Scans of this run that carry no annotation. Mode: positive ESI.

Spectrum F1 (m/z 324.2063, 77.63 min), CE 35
* 268.131,100

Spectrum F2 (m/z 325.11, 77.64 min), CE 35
* 212.145,3
* 268.149,100
* 269.209,60
* 271.009,3
* 288.958,14
* 307.258,9

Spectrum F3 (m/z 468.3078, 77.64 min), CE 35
* 184.049,86
* 373.967,5
* 450.410,100

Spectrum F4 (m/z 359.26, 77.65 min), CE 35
* 247.192,4
* 251.305,18
* 265.216,5
* 269.186,3
* 323.308,8
* 341.206,100

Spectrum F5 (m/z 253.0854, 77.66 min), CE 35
* 109.065,6
* 111.112,11
* 129.097,13
* 134.938,18
* 141.021,4
* 149.194,8
* 151.050,100
* 153.070,5
* 160.938,7
* 179.910,6
* 182.143,7
* 189.066,12
* 190.799,7
* 197.061,10
* 206.837,4
* 217.067,16
* 225.194,45
* 228.990,5
* 235.199,79
* 237.886,21

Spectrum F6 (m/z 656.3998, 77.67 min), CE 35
* 269.236,4
* 535.301,4
* 639.337,100

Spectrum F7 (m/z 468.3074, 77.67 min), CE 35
* 184.054,100
* 332.350,3
* 387.006,3
* 426.952,3
* 429.976,4
* 450.449,78

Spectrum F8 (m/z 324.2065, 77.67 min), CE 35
* 268.184,100

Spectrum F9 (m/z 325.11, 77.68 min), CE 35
* 212.131,4
* 268.170,100
* 269.244,53
* 271.083,4
* 288.924,15
* 307.103,10

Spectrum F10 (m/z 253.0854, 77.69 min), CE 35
* 81.013,7
* 118.851,3
* 128.900,7
* 151.026,100
* 159.144,5
* 167.016,4
* 169.221,7
* 179.033,7
* 189.100,4
* 200.942,5
* 205.062,6
* 207.231,4
* 211.077,10
* 217.163,15
* 223.007,4
* 225.225,11
* 235.154,43
* 238.116,20
* 239.217,5

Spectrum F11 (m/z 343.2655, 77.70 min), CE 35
* 307.295,3
* 325.301,100

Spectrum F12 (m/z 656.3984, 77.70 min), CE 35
* 269.211,4
* 403.246,7
* 535.391,3
* 595.382,3
* 639.284,100

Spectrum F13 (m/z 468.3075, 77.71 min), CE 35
* 183.989,100
* 426.974,6
* 430.993,3
* 432.273,7
* 436.372,4
* 450.450,95

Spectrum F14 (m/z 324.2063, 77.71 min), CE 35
* 268.197,100

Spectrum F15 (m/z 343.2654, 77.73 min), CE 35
* 325.325,100

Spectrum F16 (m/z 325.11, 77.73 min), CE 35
* 108.853,4
* 121.021,4
* 162.816,5
* 171.109,5
* 212.064,8
* 261.225,3
* 268.144,82
* 269.298,100
* 288.883,21
* 307.127,22

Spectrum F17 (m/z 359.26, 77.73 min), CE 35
* 112.848,4
* 120.946,4
* 123.147,5
* 200.241,3
* 246.152,6
* 247.302,6
* 251.188,36
* 265.136,17
* 280.305,5
* 285.215,10
* 309.951,7
* 317.139,3
* 323.299,6
* 341.376,100
* 342.412,3
* 353.791,4

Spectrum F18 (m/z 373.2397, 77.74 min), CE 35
* 187.082,3
* 239.193,4
* 243.110,4
* 269.245,3
* 279.142,14
* 280.233,5
* 281.300,11
* 283.156,6
* 297.197,5
* 298.135,4
* 299.129,6
* 336.330,4
* 337.310,13
* 354.356,33
* 355.308,100

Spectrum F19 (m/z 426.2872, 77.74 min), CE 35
* 175.109,44
* 286.253,37
* 306.322,11
* 345.109,26
* 351.253,12
* 356.977,30
* 358.747,93
* 364.350,29
* 367.447,12
* 368.407,17
* 382.113,60
* 390.474,55
* 397.404,44
* 407.445,100
* 408.233,78
* 409.205,68
* 411.255,40

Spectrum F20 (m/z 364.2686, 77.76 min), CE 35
* 120.970,6
* 124.887,11
* 127.137,13
* 136.983,11
* 147.008,7
* 152.989,15
* 155.047,5
* 163.182,8
* 185.018,8
* 194.981,8
* 203.094,10
* 209.200,5
* 211.233,9
* 240.926,6
* 248.903,8
* 297.224,5
* 303.236,5
* 305.180,78
* 306.226,6
* 323.093,8
* 346.136,72
* 347.248,100

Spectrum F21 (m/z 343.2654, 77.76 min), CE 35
* 325.244,100

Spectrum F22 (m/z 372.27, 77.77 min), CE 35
* 261.239,4
* 279.182,16
* 297.236,9
* 336.283,18
* 354.202,100

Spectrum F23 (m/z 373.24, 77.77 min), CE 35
* 146.949,7
* 234.173,5
* 239.209,4
* 265.291,5
* 280.298,15
* 281.229,15
* 294.974,3
* 336.760,25
* 343.253,4
* 354.280,57
* 355.245,100
* 364.111,9

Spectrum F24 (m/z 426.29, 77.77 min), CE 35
* 157.180,6
* 167.200,4
* 239.181,4
* 258.321,5
* 264.304,3
* 267.228,5
* 283.098,8
* 315.335,4
* 333.333,13
* 336.399,6
* 339.974,4
* 345.269,4
* 356.841,4
* 367.055,5
* 408.210,100
* 408.995,11
* 410.422,6
* 412.199,7

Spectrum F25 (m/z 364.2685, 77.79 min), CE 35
* 120.868,5
* 133.110,8
* 147.152,12
* 148.845,11
* 177.040,5
* 181.013,4
* 189.108,6
* 194.891,6
* 197.098,7
* 203.069,7
* 237.158,17
* 247.974,6
* 255.274,4
* 259.023,9
* 296.865,4
* 305.121,75
* 323.212,7
* 328.140,14
* 329.141,27
* 333.251,12
* 345.960,100
* 347.146,39

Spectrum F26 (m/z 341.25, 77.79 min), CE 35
* 323.251,100

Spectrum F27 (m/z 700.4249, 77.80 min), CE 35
* 255.206,3
* 269.327,4
* 313.261,6
* 445.080,4
* 479.436,3
* 579.801,3
* 595.170,7
* 683.190,100

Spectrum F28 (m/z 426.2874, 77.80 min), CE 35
* 263.126,10
* 269.733,8
* 280.193,4
* 281.319,5
* 283.997,8
* 291.135,13
* 304.723,6
* 331.330,5
* 363.287,7
* 368.017,20
* 376.758,4
* 381.357,12
* 382.034,13
* 383.234,7
* 385.138,19
* 387.884,6
* 395.180,7
* 403.179,5
* 408.150,100
* 409.392,19
* 411.489,12
* 418.344,15

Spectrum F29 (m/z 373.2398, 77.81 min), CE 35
* 135.112,4
* 227.201,5
* 238.915,5
* 243.087,3
* 247.069,3
* 265.236,4
* 279.327,12
* 280.082,10
* 281.273,13
* 283.195,6
* 297.161,7
* 329.138,7
* 336.089,7
* 337.180,14
* 354.285,33
* 355.264,100

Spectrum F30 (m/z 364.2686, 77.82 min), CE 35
* 111.130,8
* 121.119,6
* 131.135,11
* 132.998,14
* 137.156,8
* 147.104,11
* 151.016,18
* 187.126,5
* 202.830,15
* 221.221,11
* 223.245,6
* 225.151,5
* 235.167,18
* 289.982,5
* 305.164,67
* 318.195,7
* 328.378,35
* 341.210,7
* 346.026,100
* 347.136,46
* 351.281,5
* 354.791,11

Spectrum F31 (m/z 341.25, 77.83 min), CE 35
* 323.316,100

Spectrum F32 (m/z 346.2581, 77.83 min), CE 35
* 141.004,19
* 144.961,20
* 162.958,31
* 182.932,23
* 185.064,22
* 191.156,16
* 197.128,34
* 207.243,42
* 219.133,24
* 223.140,15
* 235.088,36
* 241.235,18
* 253.017,47
* 275.261,49
* 286.159,15
* 293.189,17
* 295.162,38
* 297.056,25
* 311.039,31
* 315.131,15
* 328.343,100
* 329.187,69

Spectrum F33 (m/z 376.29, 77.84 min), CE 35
* 233.170,7
* 254.867,22
* 277.269,18
* 305.151,8
* 327.305,10
* 341.178,100
* 358.313,48
* 359.285,25

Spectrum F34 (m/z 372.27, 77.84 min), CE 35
* 279.327,8
* 297.125,3
* 336.283,13
* 354.234,100

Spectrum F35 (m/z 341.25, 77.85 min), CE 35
* 323.337,100

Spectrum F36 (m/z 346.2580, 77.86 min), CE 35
* 142.985,33
* 157.984,40
* 189.135,44
* 191.053,15
* 208.090,14
* 209.226,16
* 221.217,40
* 226.235,14
* 235.280,38
* 239.126,22
* 251.004,20
* 253.058,16
* 270.802,15
* 275.273,81
* 293.308,95
* 295.130,73
* 310.350,16
* 311.177,26
* 314.961,15
* 318.392,16
* 328.165,100
* 329.229,31

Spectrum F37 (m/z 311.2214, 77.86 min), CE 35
* 239.023,4
* 253.088,9
* 275.161,15
* 293.132,100

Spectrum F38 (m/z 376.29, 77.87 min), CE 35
* 150.157,14
* 189.117,9
* 195.137,11
* 197.209,11
* 211.048,7
* 228.183,7
* 233.855,11
* 283.233,6
* 285.061,8
* 291.353,27
* 301.034,18
* 305.183,33
* 313.234,20
* 318.133,18
* 327.327,48
* 334.046,6
* 339.241,8
* 340.722,43
* 341.366,32
* 358.290,100
* 359.215,60
* 361.225,12

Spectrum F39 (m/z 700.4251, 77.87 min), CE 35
* 269.171,23
* 309.098,6
* 313.359,13
* 341.181,9
* 353.045,5
* 357.131,5
* 400.491,8
* 445.221,7
* 546.368,4
* 572.780,11
* 577.326,5
* 579.413,10
* 683.112,100
* 683.724,20

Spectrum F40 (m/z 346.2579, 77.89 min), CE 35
* 151.158,35
* 153.054,38
* 179.172,17
* 184.840,22
* 205.076,15
* 208.921,16
* 211.170,22
* 223.119,37
* 227.216,47
* 233.296,22
* 235.238,48
* 238.885,15
* 241.133,17
* 253.251,27
* 275.254,64
* 279.211,23
* 293.279,92
* 295.177,81
* 310.764,62
* 315.004,43
* 328.240,100
* 329.084,47

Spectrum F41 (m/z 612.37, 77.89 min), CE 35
* 411.086,3
* 507.300,4
* 509.164,3
* 595.357,100

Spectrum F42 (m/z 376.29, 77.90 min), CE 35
* 169.009,13
* 190.930,8
* 219.272,13
* 225.242,15
* 241.016,13
* 243.057,8
* 249.314,11
* 265.286,12
* 282.140,12
* 291.216,24
* 308.932,9
* 313.158,12
* 315.761,19
* 327.298,40
* 328.375,28
* 332.137,18
* 341.105,77
* 342.227,8
* 345.338,10
* 358.125,75
* 358.938,100
* 367.369,10

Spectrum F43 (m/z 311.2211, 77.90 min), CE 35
* 155.120,3
* 181.171,4
* 184.944,4
* 211.162,5
* 212.966,7
* 239.233,7
* 240.970,6
* 253.166,14
* 265.242,4
* 275.080,28
* 293.273,100

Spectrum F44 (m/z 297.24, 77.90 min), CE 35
* 196.982,3
* 211.048,3
* 239.106,5
* 243.281,3
* 261.288,4
* 279.149,100

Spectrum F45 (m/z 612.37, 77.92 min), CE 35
* 463.385,3
* 491.220,3
* 550.667,3
* 595.309,100

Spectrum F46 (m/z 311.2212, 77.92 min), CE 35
* 191.205,3
* 197.118,5
* 211.157,7
* 253.063,14
* 275.330,19
* 293.142,100

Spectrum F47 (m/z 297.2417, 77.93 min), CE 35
* 109.099,3
* 185.038,3
* 197.092,3
* 221.144,3
* 237.197,8
* 239.039,4
* 261.155,6
* 279.218,100

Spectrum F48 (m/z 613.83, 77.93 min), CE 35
* 271.230,4
* 313.229,4
* 490.206,10
* 542.322,3
* 553.441,6
* 568.596,3
* 570.371,4
* 595.235,9
* 596.279,100
* 597.466,6

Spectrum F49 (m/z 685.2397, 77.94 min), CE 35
* 383.247,71
* 411.234,25
* 456.203,61
* 475.762,76
* 665.240,100
* 666.690,11
* 668.937,38

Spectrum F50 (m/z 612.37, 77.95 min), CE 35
* 313.083,3
* 491.288,4
* 595.242,100

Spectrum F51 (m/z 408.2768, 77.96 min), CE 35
* 149.153,6
* 163.186,8
* 189.028,6
* 197.227,8
* 223.080,6
* 226.907,9
* 231.256,6
* 247.195,14
* 254.180,18
* 255.128,15
* 285.137,6
* 286.967,6
* 297.276,8
* 323.150,11
* 341.231,40
* 349.917,5
* 355.355,15
* 359.068,10
* 362.290,6
* 373.080,28
* 377.202,14
* 390.455,100

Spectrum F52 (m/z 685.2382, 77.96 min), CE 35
* 229.201,35
* 236.099,17
* 270.246,11
* 437.744,15
* 511.311,16
* 514.505,16
* 527.677,64
* 640.192,23
* 648.736,100
* 666.394,37
* 667.369,62

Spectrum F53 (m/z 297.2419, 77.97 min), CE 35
* 185.103,3
* 196.940,5
* 238.987,8
* 261.286,4
* 279.254,100

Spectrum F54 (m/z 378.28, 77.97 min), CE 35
* 127.077,9
* 141.011,7
* 147.192,8
* 151.036,19
* 157.200,12
* 165.083,9
* 209.083,10
* 210.177,9
* 213.007,7
* 278.072,8
* 282.908,9
* 288.229,10
* 288.948,11
* 290.345,6
* 294.258,7
* 304.354,21
* 316.311,6
* 329.166,11
* 333.196,8
* 342.984,24
* 360.188,100
* 361.068,42

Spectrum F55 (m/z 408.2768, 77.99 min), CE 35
* 121.109,11
* 217.126,11
* 238.224,9
* 247.188,8
* 281.340,10
* 288.249,14
* 297.206,17
* 306.178,8
* 310.977,9
* 312.355,12
* 318.947,19
* 323.399,30
* 331.301,9
* 341.422,26
* 359.384,20
* 363.112,10
* 363.974,20
* 372.397,25
* 373.360,20
* 379.981,11
* 390.432,100
* 399.268,8

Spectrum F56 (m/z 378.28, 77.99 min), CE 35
* 132.981,5
* 144.871,9
* 149.081,6
* 165.132,5
* 169.140,9
* 179.026,5
* 184.827,5
* 199.113,4
* 206.891,4
* 213.208,22
* 244.145,14
* 265.237,7
* 266.927,5
* 277.303,8
* 292.004,4
* 301.297,10
* 334.125,7
* 337.007,6
* 342.956,45
* 360.285,100
* 361.135,30
* 369.335,12

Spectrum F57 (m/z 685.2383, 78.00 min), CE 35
* 223.099,27
* 256.317,32
* 263.196,51
* 396.304,25
* 411.261,13
* 421.468,20
* 430.089,58
* 438.242,36
* 445.359,30
* 467.144,22
* 509.126,40
* 517.343,39
* 567.034,22
* 588.565,27
* 597.360,49
* 612.348,64
* 613.337,33
* 642.282,18
* 649.194,100
* 664.796,20
* 666.888,92
* 667.832,29

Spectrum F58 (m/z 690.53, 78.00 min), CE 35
* 283.190,82
* 433.054,74
* 527.167,58
* 550.166,100
* 592.133,79
* 613.520,85
* 623.186,33
* 626.058,39
* 630.118,49
* 633.733,33
* 649.044,48
* 652.278,42
* 654.326,19
* 672.404,93
* 673.536,72

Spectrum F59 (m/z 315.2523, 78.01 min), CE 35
* 273.831,5
* 279.210,31
* 297.187,100
* 298.212,10

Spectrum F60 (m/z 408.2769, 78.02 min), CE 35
* 141.105,3
* 145.002,4
* 161.110,4
* 164.993,4
* 183.163,17
* 185.048,11
* 215.776,8
* 260.970,5
* 273.199,19
* 283.303,6
* 296.866,8
* 303.677,3
* 323.244,17
* 337.251,26
* 341.365,32
* 355.291,4
* 359.058,8
* 369.779,4
* 373.221,10
* 390.471,100
* 391.178,10
* 405.334,6

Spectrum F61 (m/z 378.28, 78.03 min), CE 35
* 121.003,8
* 128.944,6
* 153.133,8
* 156.925,6
* 165.204,11
* 168.927,13
* 180.956,8
* 183.080,10
* 207.145,9
* 234.061,7
* 237.272,7
* 255.305,6
* 283.180,8
* 288.060,5
* 292.303,6
* 295.264,7
* 325.347,6
* 333.054,7
* 336.993,22
* 343.397,23
* 359.995,100
* 361.195,40

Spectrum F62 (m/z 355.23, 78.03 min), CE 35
* 313.674,11
* 337.259,100
* 338.065,4
* 345.852,4

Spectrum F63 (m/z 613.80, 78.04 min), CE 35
* 490.473,4
* 492.380,3
* 595.508,16
* 596.235,100
* 597.206,6

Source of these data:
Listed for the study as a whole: food metagenome, blank sample
Acquired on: LTQ-FT (Thermo Fisher Scientific)
Run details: food: Liquid milk; organism: food metagenome
Project: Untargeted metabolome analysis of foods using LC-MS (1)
